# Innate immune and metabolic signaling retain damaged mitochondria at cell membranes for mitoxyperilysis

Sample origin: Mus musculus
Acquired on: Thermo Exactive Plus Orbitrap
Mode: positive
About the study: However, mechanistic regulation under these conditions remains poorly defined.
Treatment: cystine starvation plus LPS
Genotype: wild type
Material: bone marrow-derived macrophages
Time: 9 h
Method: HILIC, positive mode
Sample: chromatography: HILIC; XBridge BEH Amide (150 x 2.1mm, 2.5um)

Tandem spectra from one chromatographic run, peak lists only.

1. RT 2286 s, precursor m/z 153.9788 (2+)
* Masse 68.9626 Int. 255
* Masse 70.9418 Int. 64
* Masse 76.9568 Int. 43
* Masse 86.9731 Int. 112
* Masse 88.9523 Int. 45
* Masse 94.9673 Int. 57
* Masse 109.9890 Int. 348
* Masse 127.9996 Int. 106
* Masse 130.9629 Int. 797
* Masse 148.9735 Int. 999
* Masse 153.9793 Int. 105
* Masse 171.9894 Int. 61

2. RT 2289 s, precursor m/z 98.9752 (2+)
* Masse 56.9650 Int. 999
* Masse 98.9753 Int. 488
* Masse 116.9858 Int. 438

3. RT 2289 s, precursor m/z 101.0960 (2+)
* Masse 53.0025 Int. 61
* Masse 55.0545 Int. 322
* Masse 56.0498 Int. 65
* Masse 57.0702 Int. 999
* Masse 59.0494 Int. 62
* Masse 59.0606 Int. 310
* Masse 60.0446 Int. 75
* Masse 72.0808 Int. 61
* Masse 119.0189 Int. 78

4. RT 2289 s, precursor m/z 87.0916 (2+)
* Masse 59.0494 Int. 40
* Masse 59.0606 Int. 29
* Masse 70.0652 Int. 510
* Masse 72.9371 Int. 33
* Masse 87.0916 Int. 999
* Masse 90.9476 Int. 31

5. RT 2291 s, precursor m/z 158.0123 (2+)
* Masse 57.9350 Int. 77
* Masse 75.9452 Int. 42
* Masse 93.9558 Int. 65
* Masse 98.9753 Int. 430
* Masse 116.9718 Int. 999
* Masse 116.9858 Int. 373
* Masse 131.9953 Int. 95
* Masse 134.9585 Int. 90
* Masse 134.9964 Int. 209
* Masse 152.9690 Int. 396
* Masse 170.9796 Int. 60
* Masse 175.9851 Int. 54

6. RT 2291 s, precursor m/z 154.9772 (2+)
* Masse 67.0543 Int. 78
* Masse 69.9610 Int. 97
* Masse 109.1012 Int. 48
* Masse 131.9613 Int. 736
* Masse 149.9719 Int. 999
* Masse 167.9824 Int. 61

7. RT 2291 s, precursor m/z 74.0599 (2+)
* Masse 56.0498 Int. 158
* Masse 57.0338 Int. 347
* Masse 74.0600 Int. 999

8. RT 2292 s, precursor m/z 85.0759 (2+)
* Masse 56.7761 Int. 22
* Masse 57.0337 Int. 30
* Masse 57.0702 Int. 39
* Masse 58.0653 Int. 161
* Masse 64.3234 Int. 22
* Masse 65.4675 Int. 21
* Masse 66.7922 Int. 21
* Masse 67.0543 Int. 165
* Masse 67.3787 Int. 25
* Masse 67.3806 Int. 26
* Masse 68.0496 Int. 381
* Masse 72.8739 Int. 22
* Masse 81.9481 Int. 21
* Masse 85.0760 Int. 999

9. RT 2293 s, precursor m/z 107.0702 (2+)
* Masse 63.0443 Int. 60
* Masse 89.0597 Int. 999

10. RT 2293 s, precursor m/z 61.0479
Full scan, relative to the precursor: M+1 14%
* Masse 61.0417 Int. 176
* Masse 61.0480 Int. 999

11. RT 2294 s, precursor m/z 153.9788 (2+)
* Masse 68.9626 Int. 230
* Masse 70.9419 Int. 66
* Masse 86.9731 Int. 108
* Masse 88.9523 Int. 57
* Masse 94.9673 Int. 50
* Masse 109.9890 Int. 284
* Masse 127.9996 Int. 91
* Masse 130.9629 Int. 698
* Masse 148.9735 Int. 999
* Masse 153.9796 Int. 105
* Masse 171.9895 Int. 67

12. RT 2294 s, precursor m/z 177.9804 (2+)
* Masse 59.9304 Int. 53
* Masse 88.0214 Int. 78
* Masse 95.9513 Int. 49
* Masse 118.9673 Int. 999
* Masse 133.9908 Int. 293
* Masse 135.9701 Int. 705
* Masse 136.9541 Int. 108
* Masse 136.9780 Int. 77
* Masse 153.9806 Int. 383
* Masse 154.9646 Int. 516
* Masse 159.9699 Int. 114
* Masse 172.9750 Int. 52
* Masse 177.9806 Int. 540
* Masse 195.9912 Int. 72

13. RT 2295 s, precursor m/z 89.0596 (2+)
* Masse 55.0545 Int. 27
* Masse 58.0290 Int. 175
* Masse 60.0615 Int. 22
* Masse 61.8347 Int. 24
* Masse 68.6080 Int. 20
* Masse 71.0685 Int. 30
* Masse 72.0443 Int. 63
* Masse 72.0808 Int. 56
* Masse 74.1220 Int. 24
* Masse 89.0597 Int. 999
* Masse 95.1024 Int. 25
* Masse 98.0056 Int. 26
* Masse 102.0115 Int. 23
* Masse 103.7189 Int. 29

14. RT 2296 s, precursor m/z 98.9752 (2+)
* Masse 56.9651 Int. 999
* Masse 98.9753 Int. 472
* Masse 116.9859 Int. 428

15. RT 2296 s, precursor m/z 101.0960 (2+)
* Masse 53.0025 Int. 61
* Masse 55.0545 Int. 332
* Masse 56.0498 Int. 86
* Masse 57.0702 Int. 999
* Masse 59.0494 Int. 67
* Masse 59.0606 Int. 345
* Masse 60.0446 Int. 80
* Masse 72.0808 Int. 49
* Masse 119.0189 Int. 85

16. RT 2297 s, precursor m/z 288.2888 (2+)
* Masse 57.0701 Int. 134
* Masse 71.0855 Int. 77
* Masse 85.1012 Int. 71
* Masse 103.0753 Int. 77
* Masse 128.0347 Int. 68
* Masse 222.8983 Int. 550
* Masse 227.6113 Int. 69
* Masse 229.8956 Int. 305
* Masse 239.4310 Int. 71
* Masse 240.9090 Int. 999
* Masse 247.9058 Int. 443
* Masse 264.9086 Int. 488
* Masse 271.2629 Int. 313
* Masse 282.9191 Int. 465

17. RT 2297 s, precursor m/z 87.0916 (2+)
* Masse 59.0494 Int. 31
* Masse 59.0606 Int. 35
* Masse 70.0652 Int. 556
* Masse 72.9372 Int. 30
* Masse 87.0917 Int. 999
* Masse 90.9477 Int. 22

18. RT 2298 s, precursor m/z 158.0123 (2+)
* Masse 57.9351 Int. 75
* Masse 75.9453 Int. 48
* Masse 93.9559 Int. 70
* Masse 98.9753 Int. 416
* Masse 116.9719 Int. 999
* Masse 116.9858 Int. 385
* Masse 131.9954 Int. 88
* Masse 134.9586 Int. 85
* Masse 134.9964 Int. 215
* Masse 152.9691 Int. 398
* Masse 170.9797 Int. 61

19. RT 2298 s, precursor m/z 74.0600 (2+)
* Masse 56.0498 Int. 147
* Masse 57.0338 Int. 303
* Masse 74.0600 Int. 999

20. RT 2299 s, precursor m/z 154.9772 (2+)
* Masse 67.0544 Int. 87
* Masse 69.9610 Int. 98
* Masse 109.1012 Int. 42
* Masse 131.9614 Int. 722
* Masse 149.9720 Int. 999
* Masse 167.9825 Int. 69

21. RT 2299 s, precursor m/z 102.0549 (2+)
* Masse 56.0498 Int. 999
* Masse 57.0702 Int. 57
* Masse 58.0735 Int. 48
* Masse 60.0446 Int. 89
* Masse 74.0600 Int. 41
* Masse 84.0444 Int. 309
* Masse 102.0549 Int. 213

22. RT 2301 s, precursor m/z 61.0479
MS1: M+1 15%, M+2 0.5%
* Masse 61.0416 Int. 169
* Masse 61.0480 Int. 999

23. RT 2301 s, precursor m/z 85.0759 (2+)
* Masse 55.4783 Int. 21
* Masse 57.0337 Int. 28
* Masse 57.0702 Int. 33
* Masse 58.0653 Int. 157
* Masse 65.0387 Int. 23
* Masse 66.0587 Int. 21
* Masse 67.0543 Int. 224
* Masse 68.0496 Int. 388
* Masse 80.5020 Int. 23
* Masse 80.6322 Int. 21
* Masse 82.6835 Int. 21
* Masse 85.0760 Int. 999
* Masse 90.6195 Int. 21
* Masse 94.9758 Int. 22

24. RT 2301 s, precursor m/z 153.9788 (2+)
* Masse 68.9626 Int. 241
* Masse 70.9418 Int. 69
* Masse 86.9731 Int. 111
* Masse 88.9524 Int. 49
* Masse 94.9674 Int. 57
* Masse 109.9890 Int. 330
* Masse 127.9997 Int. 88
* Masse 130.9630 Int. 723
* Masse 148.9735 Int. 999
* Masse 153.9795 Int. 126
* Masse 171.9895 Int. 65

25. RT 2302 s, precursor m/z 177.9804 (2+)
* Masse 77.9407 Int. 54
* Masse 88.0215 Int. 61
* Masse 95.9513 Int. 50
* Masse 118.9674 Int. 999
* Masse 133.9908 Int. 319
* Masse 135.9701 Int. 775
* Masse 136.9541 Int. 108
* Masse 136.9781 Int. 89
* Masse 153.9807 Int. 367
* Masse 154.9647 Int. 518
* Masse 159.9700 Int. 138
* Masse 172.9752 Int. 55
* Masse 177.9807 Int. 496
* Masse 195.9914 Int. 69

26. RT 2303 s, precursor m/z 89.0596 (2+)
* Masse 50.8518 Int. 23
* Masse 56.1833 Int. 24
* Masse 58.0290 Int. 152
* Masse 64.7992 Int. 24
* Masse 71.0684 Int. 33
* Masse 72.0445 Int. 60
* Masse 72.0808 Int. 58
* Masse 84.3497 Int. 24
* Masse 89.0597 Int. 999
* Masse 94.8815 Int. 25
* Masse 96.6073 Int. 23
* Masse 100.8682 Int. 27
* Masse 101.3765 Int. 29
* Masse 109.8158 Int. 24

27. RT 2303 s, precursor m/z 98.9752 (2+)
* Masse 56.9651 Int. 999
* Masse 98.9753 Int. 519
* Masse 116.9859 Int. 442

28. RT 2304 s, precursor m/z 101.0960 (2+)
* Masse 53.0026 Int. 71
* Masse 55.0546 Int. 310
* Masse 56.0498 Int. 62
* Masse 57.0702 Int. 999
* Masse 59.0494 Int. 72
* Masse 59.0606 Int. 323
* Masse 60.0446 Int. 75
* Masse 72.0808 Int. 47
* Masse 119.0190 Int. 68

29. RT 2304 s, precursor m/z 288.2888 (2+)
* Masse 57.0701 Int. 121
* Masse 103.0754 Int. 125
* Masse 179.6183 Int. 77
* Masse 222.8986 Int. 693
* Masse 229.8956 Int. 114
* Masse 239.9126 Int. 112
* Masse 240.9087 Int. 999
* Masse 247.9063 Int. 123
* Masse 264.8963 Int. 77
* Masse 264.9089 Int. 432
* Masse 271.2633 Int. 443
* Masse 281.9222 Int. 79
* Masse 282.9193 Int. 368
* Masse 303.3196 Int. 75

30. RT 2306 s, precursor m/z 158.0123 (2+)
* Masse 57.9351 Int. 65
* Masse 75.9453 Int. 45
* Masse 93.9559 Int. 65
* Masse 98.9753 Int. 412
* Masse 116.9719 Int. 999
* Masse 116.9858 Int. 380
* Masse 131.9954 Int. 89
* Masse 134.9585 Int. 74
* Masse 134.9964 Int. 205
* Masse 152.9691 Int. 382
* Masse 170.9797 Int. 64
* Masse 175.9852 Int. 42
